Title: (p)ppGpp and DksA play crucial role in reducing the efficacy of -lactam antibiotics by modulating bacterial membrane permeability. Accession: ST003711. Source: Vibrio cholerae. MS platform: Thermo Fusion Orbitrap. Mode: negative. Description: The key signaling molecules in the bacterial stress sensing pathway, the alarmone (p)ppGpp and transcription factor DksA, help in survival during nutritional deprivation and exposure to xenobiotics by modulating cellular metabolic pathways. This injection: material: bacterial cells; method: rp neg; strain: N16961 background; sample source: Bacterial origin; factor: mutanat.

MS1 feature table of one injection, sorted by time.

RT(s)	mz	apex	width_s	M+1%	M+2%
391	205.9359	3.7e3	12	-	-
391	73.0293	3.7e3	16	-	-
391	250.1451	2.9e3	18	-	-
391	98.9557	2.7e3	28	-	-
393	90.9958	8.5e3	21	-	-
393	136.8628	5.9e3	9	-	-
393	507.8759	4.7e3	90	-	-
393	572.8524	4.3e3	53	-	-
393	403.8786	4.2e3	21	-	-
394	134.0471	3.3e4	60	-	-
394	114.9896	7.6e3	9	-	-
394	126.9791	5.2e3	94	-	-
394	390.1706	5.2e3	11	-	-
394	139.0399	4.4e3	11	-	-
394	111.0086	3.9e3	23	-	-
394	197.8080	3.4e3	14	-	-
394	169.8336	2.7e3	11	-	-
394	92.0097	2.6e3	14	-	-
396	523.0852	2.9e4	7	-	-
396	153.0192	1.9e4	7	-	-
396	358.1986	1.4e4	7	-	-
396	163.0400	9.9e3	19	-	-
396	545.0668	5.7e3	7	-	-
396	469.8402	4.3e3	11	-	-
396	232.9350	4.0e3	42	-	-
396	387.8764	3.3e3	27	-	-
396	122.8940	3.3e3	21	-	-
396	76.0119	2.6e3	11	-	-
398	332.1618	1.9e4	7	-	-
398	687.7250	9.5e3	7	-	-
398	547.8569	5.0e3	50	-	-
398	420.8415	3.5e3	21	-	-
398	223.8396	3.5e3	12	-	-
398	475.8375	3.2e3	39	-	-
400	453.0821	9.4e3	7	-	-
400	325.9013	4.2e3	57	-	-
400	444.8913	3.9e3	35	-	-
400	275.9188	3.4e3	9	-	-
400	150.9987	3.1e3	27	-	-
402	141.0556	2.3e4	25	-	-
